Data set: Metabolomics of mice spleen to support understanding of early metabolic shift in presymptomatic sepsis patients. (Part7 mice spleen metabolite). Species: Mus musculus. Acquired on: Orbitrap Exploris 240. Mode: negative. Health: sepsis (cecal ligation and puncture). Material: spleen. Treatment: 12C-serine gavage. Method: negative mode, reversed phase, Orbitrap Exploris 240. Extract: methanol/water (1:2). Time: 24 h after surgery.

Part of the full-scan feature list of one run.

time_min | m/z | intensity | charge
5.06 | 113.989 | 8.4e4 | -
5.06 | 366.998 | 7.4e4 | -
5.06 | 383.043 | 7.4e4 | -
5.06 | 326.057 | 6.4e4 | -
5.06 | 397.031 | 5.8e4 | -
5.06 | 414.945 | 5.8e4 | -
5.06 | 395.932 | 5.6e4 | -
5.06 | 431.063 | 5.5e4 | -
5.06 | 511.921 | 5.1e4 | -
5.06 | 434.986 | 4.7e4 | -
5.06 | 466.923 | 4.7e4 | -
5.06 | 480.992 | 4.3e4 | -
5.06 | 625.049 | 4.1e4 | -
5.06 | 389.943 | 3.9e4 | -
5.07 | 427.915 | 1.3e5 | -
5.07 | 429.912 | 1.0e5 | -
5.07 | 636.396 | 4.9e4 | -
5.07 | 469.955 | 4.3e4 | -
5.09 | 272.162 | 1.3e5 | -
5.09 | 400.257 | 7.2e4 | -
5.09 | 288.120 | 3.9e4 | -
5.10 | 267.099 | 2.9e5 | -
5.10 | 943.979 | 9.8e4 | 2
5.10 | 227.905 | 7.2e4 | -
5.10 | 119.908 | 5.4e4 | -
5.10 | 357.251 | 4.7e4 | -
5.10 | 415.231 | 4.0e4 | -
5.10 | 229.902 | 3.9e4 | -
5.10 | 259.816 | 3.6e4 | -
5.11 | 396.077 | 1.8e5 | -
5.11 | 427.007 | 1.1e5 | -
5.11 | 486.221 | 9.9e4 | -
5.11 | 406.949 | 6.9e4 | -
5.11 | 408.946 | 4.7e4 | -
5.11 | 324.168 | 4.6e4 | -
5.11 | 382.010 | 4.4e4 | -
5.13 | 332.031 | 1.4e5 | -
5.13 | 322.003 | 1.1e5 | -
5.13 | 311.974 | 7.6e4 | -
5.13 | 317.094 | 5.6e4 | -
5.13 | 313.971 | 5.0e4 | -
5.13 | 269.112 | 3.7e4 | -
5.14 | 327.986 | 2.6e5 | -
5.14 | 338.015 | 1.9e5 | -
5.14 | 300.042 | 1.2e5 | -
5.14 | 492.145 | 1.1e5 | -
5.14 | 301.050 | 1.0e5 | -
5.14 | 290.013 | 8.0e4 | -
5.14 | 326.997 | 7.6e4 | -
5.14 | 554.222 | 7.5e4 | -
5.14 | 291.021 | 6.9e4 | -
5.14 | 414.034 | 6.4e4 | -
5.14 | 344.051 | 5.4e4 | -
5.14 | 328.994 | 4.4e4 | -
5.14 | 348.995 | 4.2e4 | -
5.14 | 404.005 | 4.2e4 | -
5.14 | 334.023 | 3.7e4 | -
5.15 | 237.088 | 2.1e5 | -
5.15 | 223.902 | 7.1e4 | -
5.15 | 385.257 | 7.0e4 | -
5.16 | 294.110 | 1.8e5 | -
5.16 | 205.840 | 1.8e5 | -
5.16 | 376.066 | 8.7e4 | -
5.16 | 195.811 | 6.1e4 | -
5.16 | 483.221 | 3.8e4 | -
5.17 | 255.822 | 7.5e4 | -
5.17 | 303.084 | 4.8e4 | -
5.18 | 465.211 | 4.9e4 | -
5.18 | 419.064 | 4.8e4 | -
5.18 | 273.065 | 3.9e4 | -
5.19 | 365.071 | 2.5e5 | -
5.19 | 411.920 | 2.1e5 | -
5.19 | 413.917 | 1.9e5 | -
5.19 | 388.134 | 1.8e5 | -
5.19 | 212.104 | 1.6e5 | -
5.19 | 312.114 | 1.1e5 | -
5.19 | 319.066 | 1.0e5 | -
5.19 | 288.156 | 1.0e5 | -
5.19 | 287.055 | 9.2e4 | -
5.19 | 367.047 | 7.0e4 | -
5.19 | 415.914 | 6.4e4 | -
5.19 | 379.937 | 6.3e4 | -
5.19 | 320.146 | 6.1e4 | -
5.19 | 399.008 | 5.9e4 | -
5.19 | 398.950 | 5.9e4 | -
5.19 | 453.960 | 5.4e4 | -
5.19 | 464.996 | 4.8e4 | -
5.19 | 463.989 | 4.5e4 | -
5.19 | 496.934 | 4.4e4 | -
5.19 | 373.948 | 3.7e4 | -
5.20 | 858.457 | 7.1e4 | -
5.22 | 257.819 | 7.3e4 | -
5.22 | 522.269 | 5.1e4 | -
5.22 | 91.912 | 4.7e4 | -
5.23 | 553.238 | 1.4e5 | -
5.23 | 459.996 | 4.2e4 | -
5.24 | 402.113 | 2.4e5 | -
5.24 | 329.220 | 2.0e5 | 1
5.24 | 308.125 | 1.3e5 | -
5.24 | 324.097 | 1.3e5 | -
5.24 | 288.120 | 9.0e4 | -
5.24 | 351.116 | 7.5e4 | -
5.24 | 277.005 | 6.6e4 | -
5.24 | 432.964 | 5.2e4 | -
5.25 | 313.971 | 2.7e5 | -
5.25 | 287.034 | 1.5e5 | -
5.25 | 323.999 | 1.4e5 | -
5.25 | 256.955 | 1.3e5 | -
5.25 | 286.026 | 1.3e5 | -
5.25 | 371.071 | 1.1e5 | -
5.25 | 742.321 | 6.6e4 | -
5.25 | 389.990 | 6.0e4 | -
5.25 | 334.980 | 4.4e4 | -
5.25 | 315.968 | 4.2e4 | -
5.25 | 355.235 | 3.8e4 | -
5.25 | 143.119 | 3.7e4 | -
5.26 | 412.020 | 2.2e5 | -
5.26 | 400.983 | 2.2e5 | 1
5.26 | 390.954 | 1.8e5 | -
5.26 | 302.066 | 1.5e5 | -
5.26 | 329.085 | 1.3e5 | -
5.26 | 334.077 | 1.1e5 | -
5.26 | 392.951 | 9.8e4 | -
5.26 | 366.014 | 7.2e4 | -
5.26 | 511.945 | 7.1e4 | -
5.26 | 428.928 | 6.4e4 | -
5.26 | 426.931 | 5.5e4 | -
5.26 | 304.063 | 5.0e4 | -
5.26 | 480.008 | 4.9e4 | -
5.26 | 343.198 | 3.9e4 | -
5.27 | 725.846 | 3.9e4 | -
5.28 | 908.476 | 9.8e4 | 1
5.28 | 346.162 | 9.1e4 | -
5.28 | 228.960 | 3.9e4 | -
5.29 | 231.871 | 1.1e5 | -
5.29 | 238.858 | 1.0e5 | -
5.29 | 331.178 | 7.5e4 | -
5.29 | 377.965 | 6.2e4 | -
5.29 | 316.801 | 4.3e4 | -
5.30 | 187.861 | 1.6e5 | -
5.30 | 183.848 | 1.6e5 | -
5.30 | 344.183 | 1.0e5 | -
5.30 | 233.097 | 8.9e4 | -
5.30 | 396.026 | 8.8e4 | -
5.30 | 375.968 | 8.5e4 | -
5.30 | 385.997 | 8.5e4 | -
5.30 | 357.961 | 6.3e4 | -
5.30 | 328.828 | 5.6e4 | -
5.32 | 126.881 | 2.7e5 | -
5.32 | 428.050 | 9.7e4 | -
5.32 | 304.028 | 9.7e4 | -
5.32 | 659.302 | 8.5e4 | -
5.32 | 331.109 | 7.6e4 | -
5.32 | 418.021 | 7.5e4 | -
5.32 | 283.128 | 6.8e4 | -
5.32 | 363.011 | 5.7e4 | -
5.32 | 373.040 | 5.6e4 | -
5.32 | 377.979 | 4.8e4 | -
5.32 | 450.966 | 4.4e4 | -
5.32 | 250.884 | 4.0e4 | -
5.32 | 216.137 | 3.8e4 | -
5.33 | 315.065 | 2.4e5 | -
5.33 | 341.013 | 2.1e5 | -
5.33 | 305.036 | 1.9e5 | -
5.33 | 343.010 | 1.4e5 | -
5.33 | 314.057 | 1.3e5 | -
5.33 | 317.065 | 1.0e5 | -
5.33 | 460.995 | 9.8e4 | -
5.33 | 558.272 | 9.1e4 | -
5.33 | 307.033 | 6.4e4 | -
5.33 | 368.032 | 5.4e4 | -
5.33 | 356.068 | 4.8e4 | -
5.34 | 213.088 | 1.3e5 | -
5.34 | 332.147 | 5.7e4 | -
5.35 | 373.173 | 2.2e5 | -
5.35 | 444.002 | 2.1e5 | -
5.35 | 295.094 | 1.9e5 | -
5.35 | 469.949 | 1.9e5 | -
5.35 | 357.214 | 1.5e5 | -
5.35 | 433.973 | 1.3e5 | -
5.35 | 589.932 | 1.1e5 | -
5.35 | 277.083 | 8.2e4 | -
5.35 | 484.937 | 7.7e4 | -
5.35 | 412.064 | 7.4e4 | -
5.35 | 774.949 | 5.0e4 | -
5.35 | 579.903 | 4.8e4 | -
5.35 | 459.171 | 4.4e4 | -
5.35 | 496.965 | 4.2e4 | -
5.35 | 387.189 | 3.6e4 | -
5.36 | 414.272 | 2.7e5 | -
5.36 | 478.971 | 2.5e5 | -
5.36 | 309.109 | 2.4e5 | 1
5.36 | 488.999 | 2.3e5 | -
5.36 | 470.938 | 2.1e5 | 1
5.36 | 416.995 | 1.2e5 | -
5.36 | 504.919 | 9.8e4 | -
5.36 | 506.916 | 8.1e4 | -
5.36 | 480.968 | 6.7e4 | -
5.36 | 460.045 | 5.9e4 | -
5.36 | 528.953 | 5.4e4 | -
